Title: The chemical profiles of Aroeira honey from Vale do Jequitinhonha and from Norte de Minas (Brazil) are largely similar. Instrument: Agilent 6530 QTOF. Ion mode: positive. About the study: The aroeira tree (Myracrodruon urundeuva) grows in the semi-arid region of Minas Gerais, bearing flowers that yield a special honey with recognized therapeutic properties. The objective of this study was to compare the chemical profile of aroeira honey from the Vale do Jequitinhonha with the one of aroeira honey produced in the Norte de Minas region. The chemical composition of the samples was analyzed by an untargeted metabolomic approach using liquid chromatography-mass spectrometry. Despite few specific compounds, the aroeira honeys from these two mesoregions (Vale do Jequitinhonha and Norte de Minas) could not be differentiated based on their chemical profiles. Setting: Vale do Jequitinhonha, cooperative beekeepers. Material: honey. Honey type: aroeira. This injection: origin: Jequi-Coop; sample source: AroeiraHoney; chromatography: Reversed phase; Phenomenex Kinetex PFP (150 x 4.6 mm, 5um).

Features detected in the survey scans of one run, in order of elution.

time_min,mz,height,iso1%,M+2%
9.07,158.058,1.1e3,-,-
9.08,244.942,1.8e3,-,-
9.08,329.112,1.3e3,-,-
9.09,195.091,2.2e3,-,-
9.09,273.182,1.5e3,-,-
9.09,267.118,3.1e3,-,-
9.09,276.158,3.0e3,-,-
9.09,275.146,2.6e3,-,-
9.09,118.915,2.1e3,-,-
9.09,305.146,1.8e3,-,-
9.09,167.105,1.8e3,-,-
9.09,279.157,1.5e3,-,-
9.09,105.034,1.2e3,-,-
9.10,149.096,1.7e3,-,-
9.10,359.130,1.7e3,-,-
9.11,348.126,1.3e3,-,-
9.11,201.123,1.1e3,-,-
9.11,140.956,1.1e3,-,-
9.12,371.169,1.7e3,-,-
9.12,317.116,1.3e3,-,-
9.12,249.107,1.2e3,-,-
9.13,361.139,1.4e3,-,-
9.13,407.180,1.2e3,-,-
9.13,366.116,1.1e3,-,-
9.14,118.917,2.1e3,-,-
9.14,391.284,2.1e3,-,-
9.14,299.106,1.4e3,-,-
9.14,116.930,1.1e3,-,-
9.14,455.151,4.7e3,19,12
9.14,223.093,2.7e3,-,-
9.14,377.144,1.9e3,-,-
9.14,441.298,1.6e3,-,-
9.14,313.119,1.4e3,-,-
9.15,176.985,2.1e3,-,-
9.15,241.943,2.0e3,-,-
9.15,345.147,1.6e3,-,-
9.15,128.143,1.2e3,-,-
9.15,347.085,1.2e3,-,-
9.15,344.133,1.1e3,-,-
9.16,121.028,3.7e3,-,-
9.16,123.116,1.4e3,-,-
9.17,110.071,1.8e3,-,-
9.17,111.011,1.5e3,-,-
9.17,127.038,1.4e3,-,-
9.17,256.098,1.2e3,-,-
9.17,125.028,1.1e3,-,-
9.17,537.288,1.1e3,-,-
9.18,258.125,4.4e3,-,-
9.18,208.121,4.1e3,31,-
9.18,249.091,3.4e3,-,-
9.18,111.080,3.4e3,-,-
9.18,379.149,3.3e3,37,-
9.18,253.051,3.0e3,-,-
9.18,399.259,1.6e3,41,-
9.18,449.195,1.5e3,-,-
9.18,381.114,1.5e3,-,-
9.18,240.113,1.5e3,-,-
9.18,277.094,1.5e3,-,-
9.18,409.154,1.3e3,-,-
9.18,601.065,1.2e3,-,-
9.18,253.126,1.1e3,-,-
9.19,509.171,4.8e3,25,62
9.19,239.112,4.6e3,-,-
9.19,271.064,4.1e3,-,-
9.19,431.206,3.7e3,-,-
9.19,415.236,3.5e3,39,-
9.19,227.095,3.2e3,-,-
9.19,105.070,3.0e3,-,-
9.19,597.291,2.7e3,40,-
9.19,289.074,2.6e3,-,-
9.19,439.234,2.3e3,-,-
9.19,245.063,2.3e3,-,-
9.19,221.102,2.1e3,-,-
9.19,267.063,1.9e3,-,-
9.19,365.121,1.8e3,-,-
9.19,241.104,1.8e3,-,-
9.19,562.110,1.5e3,-,-
9.19,571.142,1.4e3,-,-
9.19,527.224,1.4e3,-,-
9.19,369.152,1.4e3,-,-
9.19,321.093,1.3e3,-,-
9.19,146.095,1.3e3,-,-
9.19,331.057,1.2e3,-,-
9.19,151.041,1.2e3,-,-
9.19,124.992,1.2e3,-,-
9.19,291.082,1.2e3,-,-
9.19,120.090,1.2e3,-,-
9.19,430.197,1.1e3,-,-
9.19,471.181,1.1e3,-,-
9.20,478.233,5.3e3,23,-
9.20,172.101,5.1e3,19,-
9.20,279.044,4.7e3,-,-
9.20,563.111,4.6e3,31,34
9.20,387.167,4.4e3,24,17
9.20,199.116,4.3e3,-,-
9.20,561.113,4.2e3,-,-
9.20,191.073,3.4e3,-,-
9.20,393.123,2.5e3,-,-
9.20,259.121,2.4e3,-,-
9.20,281.042,2.4e3,-,-
9.20,225.056,2.3e3,-,-
9.20,357.145,2.2e3,30,-
9.20,541.107,2.1e3,-,-
9.20,193.107,2.0e3,-,-
9.20,543.108,1.9e3,-,-
9.20,401.248,1.9e3,-,-
9.20,108.084,1.8e3,-,-
9.20,309.092,1.8e3,-,-
9.20,223.063,1.6e3,-,-
9.20,119.085,1.5e3,-,-
9.20,577.087,1.5e3,-,-
9.20,543.220,1.4e3,-,-
9.20,325.025,1.4e3,-,-
9.20,231.080,1.4e3,-,-
9.20,599.071,1.2e3,-,-
9.20,207.113,1.2e3,-,-
9.20,497.233,1.2e3,-,-
9.20,421.253,1.1e3,-,-
9.20,194.155,1.1e3,-,-
9.20,109.101,4.0e3,-,-
9.20,143.000,3.7e3,-,-
9.20,261.034,3.6e3,-,-
9.20,243.024,2.5e3,-,-
9.20,206.116,2.4e3,-,-
9.20,383.297,2.4e3,-,-
9.20,541.224,2.3e3,-,-
9.20,248.097,2.0e3,-,-
9.20,237.079,1.7e3,-,-
9.20,266.066,1.5e3,-,-
9.20,123.012,1.4e3,-,-
9.20,192.103,1.4e3,-,-
9.20,365.227,1.3e3,-,-
9.20,547.124,1.2e3,-,-
9.20,443.135,1.2e3,-,-
9.20,125.025,1.1e3,-,-
9.20,540.107,1.1e3,-,-
9.21,323.108,2.0e3,-,-
9.21,465.188,1.6e3,-,-
9.22,371.174,3.1e3,-,-
9.22,211.085,2.3e3,-,-
9.22,314.128,1.8e3,-,-
9.22,233.128,1.1e3,-,-
9.23,308.131,2.6e3,-,-
9.23,121.062,1.9e3,-,-
9.23,318.108,1.8e3,-,-
9.23,376.129,1.3e3,-,-
9.25,147.055,4.7e3,-,-
9.25,258.144,1.2e3,-,-
9.25,200.104,1.1e3,-,-
9.25,334.107,2.9e3,-,-
9.25,284.111,2.1e3,-,-
9.25,167.106,1.8e3,-,-
9.25,362.193,1.5e3,-,-
9.25,152.980,1.3e3,-,-
9.26,359.159,4.1e3,32,-
9.26,329.171,2.3e3,-,-
9.26,362.197,1.8e3,-,-
9.26,377.166,1.5e3,-,-
9.26,127.073,1.4e3,-,-
9.26,125.096,1.3e3,-,-
9.26,105.034,1.3e3,-,-
9.26,121.098,1.2e3,-,-
9.26,267.115,1.1e3,-,-
9.26,276.159,1.1e3,-,-
9.27,228.101,3.0e3,-,-
9.27,287.138,1.2e3,-,-
9.28,287.101,4.3e3,-,-
9.28,271.085,3.7e3,-,-
9.28,285.122,3.0e3,32,-
9.28,319.172,2.8e3,-,-
9.28,411.163,2.5e3,34,-
9.28,169.075,1.7e3,-,-
9.28,294.133,1.3e3,-,-
9.29,289.161,4.6e3,24,-
9.29,215.080,2.2e3,-,-
9.29,193.141,1.7e3,-,-
9.29,272.090,1.5e3,-,-
9.29,336.107,1.5e3,-,-
9.29,244.939,1.4e3,-,-
9.29,158.153,1.4e3,-,-
9.29,178.086,1.3e3,-,-
9.29,139.006,1.2e3,-,-
9.30,441.803,1.7e3,-,-
9.30,261.128,1.5e3,-,-
9.30,116.928,1.3e3,-,-
9.30,139.074,1.2e3,-,-
9.30,273.095,1.1e3,-,-
9.30,264.122,2.0e3,-,-
9.30,109.028,1.6e3,-,-
9.30,513.155,1.5e3,-,-
9.31,381.145,1.9e3,-,-
9.31,345.149,1.7e3,-,-
9.31,257.132,1.3e3,-,-
9.31,132.080,1.3e3,-,-
9.31,186.150,1.1e3,-,-
9.32,357.144,1.7e3,-,-
9.32,144.104,1.2e3,-,-
9.32,124.990,1.1e3,-,-
9.34,351.108,3.4e3,-,-
9.34,337.090,2.5e3,-,-
